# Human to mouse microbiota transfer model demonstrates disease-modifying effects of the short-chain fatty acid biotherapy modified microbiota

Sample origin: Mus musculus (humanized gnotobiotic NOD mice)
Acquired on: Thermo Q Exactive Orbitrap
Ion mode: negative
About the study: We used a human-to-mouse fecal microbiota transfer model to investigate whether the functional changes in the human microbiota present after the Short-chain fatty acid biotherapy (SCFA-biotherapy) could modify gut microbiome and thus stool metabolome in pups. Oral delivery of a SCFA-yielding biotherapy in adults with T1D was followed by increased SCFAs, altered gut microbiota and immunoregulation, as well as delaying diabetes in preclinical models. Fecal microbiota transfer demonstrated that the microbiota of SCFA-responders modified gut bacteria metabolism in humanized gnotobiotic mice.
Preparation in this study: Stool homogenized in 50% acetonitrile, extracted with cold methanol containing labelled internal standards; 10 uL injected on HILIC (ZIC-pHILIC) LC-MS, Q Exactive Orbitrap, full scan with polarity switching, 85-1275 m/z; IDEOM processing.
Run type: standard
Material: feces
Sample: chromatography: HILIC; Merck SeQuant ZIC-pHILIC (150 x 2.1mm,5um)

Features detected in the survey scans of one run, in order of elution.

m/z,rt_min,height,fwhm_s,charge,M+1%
420.8234,16.68,3.3e4,34,-,-
355.8727,16.69,4.3e4,28,-,-
280.9043,16.69,3.3e4,25,-,-
565.0477,16.71,1.5e5,15,1,23
293.8655,16.71,4.4e4,16,-,-
167.9832,16.72,3.8e4,25,-,-
377.8400,16.74,6.9e4,35,-,-
115.0038,16.74,5.7e4,26,-,-
516.7892,16.76,1.7e5,170,-,-
94.9695,16.76,4.4e4,17,-,-
100.9735,16.76,4.1e4,17,-,-
427.8138,16.76,3.9e4,64,-,-
611.7573,16.76,3.6e4,26,-,-
96.9600,16.77,1.6e5,75,-,-
440.8184,16.77,4.2e4,5,-,-
200.9420,16.79,1.2e5,171,-,-
510.7720,16.79,6.6e4,161,-,-
664.7398,16.79,3.8e4,10,-,-
367.8411,16.79,3.8e4,13,-,-
706.7289,16.79,3.5e4,31,-,-
260.8798,16.80,7.4e4,123,-,-
399.8291,16.80,7.4e4,62,-,-
357.8428,16.80,5.9e4,40,-,-
511.8104,16.80,4.4e4,8,-,-
566.7585,16.80,3.4e4,30,-,-
639.7426,16.80,3.2e4,27,-,-
369.8525,16.82,1.4e5,187,-,-
278.8815,16.82,9.5e4,184,-,-
570.7829,16.82,4.0e4,5,-,-
603.7718,16.82,3.9e4,25,-,-
304.8598,16.84,8.3e4,126,-,-
722.7012,16.84,3.4e4,12,-,-
678.7285,16.84,3.3e4,32,-,-
662.7545,16.84,3.2e4,11,-,-
452.8116,16.85,8.9e4,95,-,-
433.8298,16.85,6.7e4,23,-,-
378.8311,16.85,3.8e4,120,-,-
513.7798,16.85,3.2e4,33,-,-
450.8149,16.87,1.5e5,215,-,-
173.9573,16.87,8.0e4,169,-,-
463.8070,16.87,5.9e4,19,-,-
638.7266,16.87,4.2e4,31,-,-
650.7357,16.87,3.8e4,68,-,-
436.8412,16.87,3.7e4,36,-,-
325.8763,16.87,3.6e4,33,-,-
474.8024,16.87,3.5e4,19,-,-
432.8143,16.88,7.2e4,106,-,-
525.7907,16.88,4.9e4,16,-,-
404.8081,16.88,4.2e4,42,-,-
468.8267,16.88,4.0e4,22,-,-
572.7563,16.88,3.8e4,10,-,-
534.7927,16.88,3.4e4,10,-,-
728.7148,16.88,3.3e4,26,-,-
95.9855,16.90,1.1e5,166,-,-
428.8257,16.90,9.1e4,128,-,-
360.8514,16.90,7.3e4,87,-,-
550.7878,16.90,6.1e4,18,-,-
634.7638,16.90,3.3e4,40,-,-
138.9415,16.92,1.2e5,181,-,-
180.9582,16.92,5.4e4,131,-,-
360.8274,16.92,4.3e4,89,-,-
408.8300,16.92,3.8e4,25,-,-
586.7583,16.92,3.7e4,12,-,-
172.9170,16.93,1.3e5,193,-,-
179.0561,16.93,4.4e4,19,-,-
460.7992,16.93,3.3e4,22,-,-
423.8306,16.95,4.1e4,8,-,-
461.8171,16.95,4.0e4,47,-,-
220.8872,16.96,5.2e4,122,-,-
355.8490,17.00,3.2e4,19,-,-
241.0353,17.01,3.7e4,16,-,-
91.0400,17.01,3.2e4,75,-,-
196.0251,17.03,7.3e4,52,-,-
213.9646,17.03,3.5e4,12,-,-
173.9721,17.03,3.1e4,13,-,-
179.9890,17.04,7.0e4,13,-,-
285.9533,17.04,3.5e4,11,-,-
484.8002,17.04,3.4e4,84,-,-
139.9965,17.06,1.0e5,16,-,-
287.4202,17.06,3.7e4,12,-,-
398.3623,17.06,3.6e4,12,-,-
345.3798,17.06,3.4e4,28,-,-
245.9608,17.08,5.5e4,14,-,-
320.4056,17.08,3.6e4,10,-,-
279.9364,17.09,3.5e4,15,-,-
370.8477,17.09,3.4e4,18,-,-
566.7586,17.09,3.3e4,36,-,-
363.8604,17.12,3.5e4,17,-,-
194.0670,17.17,1.2e5,15,-,-
152.0353,17.17,5.4e4,45,-,-
575.7648,17.17,3.3e4,4,-,-
134.9731,17.22,4.6e4,145,-,-
513.7800,17.22,4.1e4,11,-,-
174.9544,17.25,7.3e4,183,-,-
100.9925,17.25,3.2e4,8,-,-
474.8031,17.27,3.8e4,15,-,-
333.8634,17.27,3.4e4,13,-,-
684.7388,17.28,3.7e4,11,-,-
502.7847,17.30,3.9e4,33,-,-
586.7582,17.30,3.8e4,23,-,-
